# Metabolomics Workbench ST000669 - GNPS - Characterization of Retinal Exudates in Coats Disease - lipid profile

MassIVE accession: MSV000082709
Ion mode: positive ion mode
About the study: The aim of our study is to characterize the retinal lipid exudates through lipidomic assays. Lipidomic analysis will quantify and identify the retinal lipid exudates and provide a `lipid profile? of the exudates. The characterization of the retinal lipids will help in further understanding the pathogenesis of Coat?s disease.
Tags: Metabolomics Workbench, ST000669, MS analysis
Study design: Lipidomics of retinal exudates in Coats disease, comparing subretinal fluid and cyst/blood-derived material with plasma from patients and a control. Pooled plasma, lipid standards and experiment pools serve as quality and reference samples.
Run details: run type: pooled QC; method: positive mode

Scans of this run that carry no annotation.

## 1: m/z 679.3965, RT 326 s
strong (>30%): 184.0735
medium (5-30%): 59.0622 185.0754 621.3309 621.3525
weak (<5%): 124.9989

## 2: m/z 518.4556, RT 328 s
strong (>30%): 88.1121 518.4543
medium (5-30%): 88.1229 355.2684 356.2880 399.2729 431.3559 438.3652 459.2478 483.3651 500.4849
weak (<5%): 89.0632 128.1145 155.0695 271.2646 324.2244 419.2391 438.3868 483.3365 483.3799 486.3820 501.3788 501.3962

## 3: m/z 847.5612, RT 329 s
strong (>30%): 847.5663
medium (5-30%): 219.1698 552.3455 770.5004 774.4609 787.5255 788.5014 830.4916 830.5293
weak (<5%): 88.1111 163.1116 184.0737 205.1559 338.1252 362.1729 394.1962 457.3175 556.3173 574.2507 606.2740 612.3732 630.3197 631.3155 664.4654 664.4930 664.5173 697.5182 718.4107 723.5437 725.5605 770.5218 817.4781

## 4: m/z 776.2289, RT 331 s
strong (>30%): 355.0689 371.1015 776.2342
medium (5-30%): 184.0733 266.9984 281.0519 297.0840 341.0174 429.0873 445.1186 503.1089 519.1397 593.4622 717.4583 741.1918
weak (<5%): 149.0431 207.0307 221.0842 223.0648 285.0112 389.1143 415.0348 540.4680 571.4772 593.4367 664.4710 745.0493

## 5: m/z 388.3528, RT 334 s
strong (>30%): 388.3558
medium (5-30%): 129.0569 371.2262 371.3159
weak (<5%): 101.0586 133.0886 147.0663 241.1799 259.1991

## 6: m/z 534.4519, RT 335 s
strong (>30%): 88.1129 534.4458
medium (5-30%): 165.0944 439.1283
weak (<5%): 432.9686

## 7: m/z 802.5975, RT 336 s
strong (>30%): 219.1738 220.1775
medium (5-30%): 785.5264

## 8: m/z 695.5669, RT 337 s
strong (>30%): 580.5328 695.5599
medium (5-30%): 512.5000 636.4915
weak (<5%): 74.0969 304.2911 488.4809 512.4821 636.4541

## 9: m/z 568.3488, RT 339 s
strong (>30%): 439.2022 495.2653 551.3291
medium (5-30%): 327.0781 383.1389 568.3548

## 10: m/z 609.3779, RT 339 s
strong (>30%): 609.3814
medium (5-30%): 59.0623
weak (<5%): 104.1105 184.0738 185.0814

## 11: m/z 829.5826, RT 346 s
strong (>30%): 829.5737
medium (5-30%): 184.0730 811.6002
weak (<5%): 185.0765 219.1728 645.4573 646.4849 769.4966 770.4662 806.5172 826.9211

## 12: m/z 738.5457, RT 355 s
strong (>30%): 738.5441
medium (5-30%): 184.0730 597.4878 703.5762
weak (<5%): 311.2596 555.4938 679.4858

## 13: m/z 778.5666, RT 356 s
strong (>30%): 184.0729 595.4688 719.4611
medium (5-30%): 146.9811 573.4842

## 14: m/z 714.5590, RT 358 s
strong (>30%): 184.0730 573.4901 666.4863 703.5720 714.5582
medium (5-30%): 542.4883 685.0209 685.5724 704.5742
weak (<5%): 667.4927

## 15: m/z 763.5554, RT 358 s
strong (>30%): 763.5508
medium (5-30%): 184.0723 542.4907 622.4787 666.4777 703.5677 704.5048 705.5669 705.5902 725.5469
weak (<5%): 185.0777 219.1764 444.2198 503.2795 574.4968 622.4994 666.4314 704.0076 704.5590 704.5859 705.6151 733.5385 733.5659 734.0328

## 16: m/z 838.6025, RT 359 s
strong (>30%): 780.5519
medium (5-30%): 184.0727 820.6144 838.6096

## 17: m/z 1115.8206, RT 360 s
strong (>30%): 725.5570 726.5603
medium (5-30%): 666.4838 667.4855 802.5305 803.5258
weak (<5%): 727.5560 803.5562

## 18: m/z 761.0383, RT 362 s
strong (>30%): 761.0385
medium (5-30%): 184.0729
weak (<5%): 185.0759 186.0784 444.2219 462.7962 478.3275 502.5037 520.5126 524.3119 597.4857 609.9312 632.9178 682.4464 686.2484 703.5724 731.5031 758.5974

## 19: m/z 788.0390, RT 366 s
strong (>30%): 184.0733 788.0352
medium (5-30%): 185.0745 186.0811 478.3359 502.3352 599.4993 647.5059 659.9007 668.4849 729.4812 729.5219 729.5705 729.5942 776.5784 782.5606 782.5909
weak (<5%): 371.7717 524.3116 573.4638 587.5055 599.5307 604.4881 604.4993 605.4722 605.4993 605.5110 605.5315 647.9117 727.5420 727.5677 730.4772 730.5220 730.5434 776.5590 782.5347

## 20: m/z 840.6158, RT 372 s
strong (>30%): 782.5686
medium (5-30%): 184.0736 840.6172

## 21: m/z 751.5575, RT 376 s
strong (>30%): 568.5060 579.5326 692.4968
medium (5-30%): 184.0733 610.5308 703.5777

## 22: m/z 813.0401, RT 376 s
strong (>30%): 184.0730 629.5051 806.5687 813.0390
medium (5-30%): 185.0774 478.3220 524.2937 550.3276 623.4918 627.5166 627.5399 753.5171 782.5660 783.5625 794.6250 802.5876 808.5644
weak (<5%): 186.0797 478.3433 479.3262 497.2693 624.5071 627.4899 628.5378 630.5014 783.5372 785.6026 794.5859 802.5648 804.5552 806.5368 807.5323 807.5865 808.5917

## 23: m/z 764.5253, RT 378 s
strong (>30%): 623.5019 764.5345
medium (5-30%): 184.0736 579.5333

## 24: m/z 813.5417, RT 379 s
strong (>30%): 813.5442
medium (5-30%): 184.0727 478.3304 526.3336 628.5366 806.5685
weak (<5%): 185.0764 502.3288 550.3159 550.3344 579.5235 623.4948 627.5483 630.5004 649.4203 685.4151 754.4802 755.5505 755.6005 782.5694 783.5605 784.5811 785.4540 785.5788 795.5958 795.6231 806.5107 808.5941 809.5850

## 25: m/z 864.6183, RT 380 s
strong (>30%): 806.5662
medium (5-30%): 184.0730

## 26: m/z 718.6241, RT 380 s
strong (>30%): 184.0732
medium (5-30%): 185.0765

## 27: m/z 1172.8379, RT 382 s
strong (>30%): 758.5688 782.5684 804.5503 1172.8398
medium (5-30%): 184.0729 759.5760 780.5552 781.5549 783.5696 805.5522 806.5684
weak (<5%): 828.5435

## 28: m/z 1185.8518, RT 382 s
strong (>30%): 782.5657 783.5721 806.5703 807.5692
medium (5-30%): 184.0730 758.5745 759.5725 784.5760 804.5591 805.5475 808.5734 830.5641 1185.8451
weak (<5%): 780.5409 781.5352

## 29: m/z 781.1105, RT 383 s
strong (>30%): 184.0741 721.4806 759.5721 760.5792 761.5818
medium (5-30%): 146.9811 185.0758 186.0763 575.5037 597.4891 598.4899 722.4884 758.5468 758.5738 762.5465 762.5909 779.0525

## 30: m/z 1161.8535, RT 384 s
strong (>30%): 758.5709 759.5679 782.5687 783.5699
medium (5-30%): 184.0735 781.5552 806.5687 807.5690 1161.8456
weak (<5%): 760.5771 780.5466

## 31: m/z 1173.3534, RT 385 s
strong (>30%): 758.5663 782.5715 806.5681 1173.3489
medium (5-30%): 184.0732 759.5710 780.5453 781.5531 783.5710 804.5524 805.5550 807.5634

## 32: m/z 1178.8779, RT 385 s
strong (>30%): 758.5676 759.5706 782.5674 783.5722
medium (5-30%): 184.0728 806.5680 807.5656 808.5847

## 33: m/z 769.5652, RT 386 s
strong (>30%): 184.0732 758.5651 769.5613
medium (5-30%): 580.5401 597.4821 628.5309 721.4819 759.5726 760.5795 761.5774 762.5750

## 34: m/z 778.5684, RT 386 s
strong (>30%): 184.0731 758.5677
medium (5-30%): 502.3196 637.5150
weak (<5%): 503.3298 579.5365 650.4301

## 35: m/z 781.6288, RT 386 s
strong (>30%): 184.0730 598.4872 722.4786 758.5680
medium (5-30%): 146.9801 185.0770 576.5043 597.4826 621.4821 721.4543 721.4879 745.4677 759.5651 760.5639 761.5715

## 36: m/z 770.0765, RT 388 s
strong (>30%): 184.0731 758.5669 759.5722
medium (5-30%): 597.4838 598.4886 721.4772 722.4799
weak (<5%): 502.3302 760.5721

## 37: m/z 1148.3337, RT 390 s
strong (>30%): 758.5688 780.5473 1148.3373
medium (5-30%): 184.0728 721.4763 759.5704 781.5551
weak (<5%): 597.4857

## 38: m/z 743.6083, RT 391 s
strong (>30%): 602.5212
medium (5-30%): 184.0729 601.5159

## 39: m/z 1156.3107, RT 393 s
strong (>30%): 758.5662 759.5700 760.5750
medium (5-30%): 184.0728 761.5793
weak (<5%): 777.5446 784.5768

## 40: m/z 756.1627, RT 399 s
strong (>30%): 184.0726 731.6094 753.5857
medium (5-30%): 570.5107 597.4754 614.5233 694.4894 694.5156
weak (<5%): 185.0727 721.4821
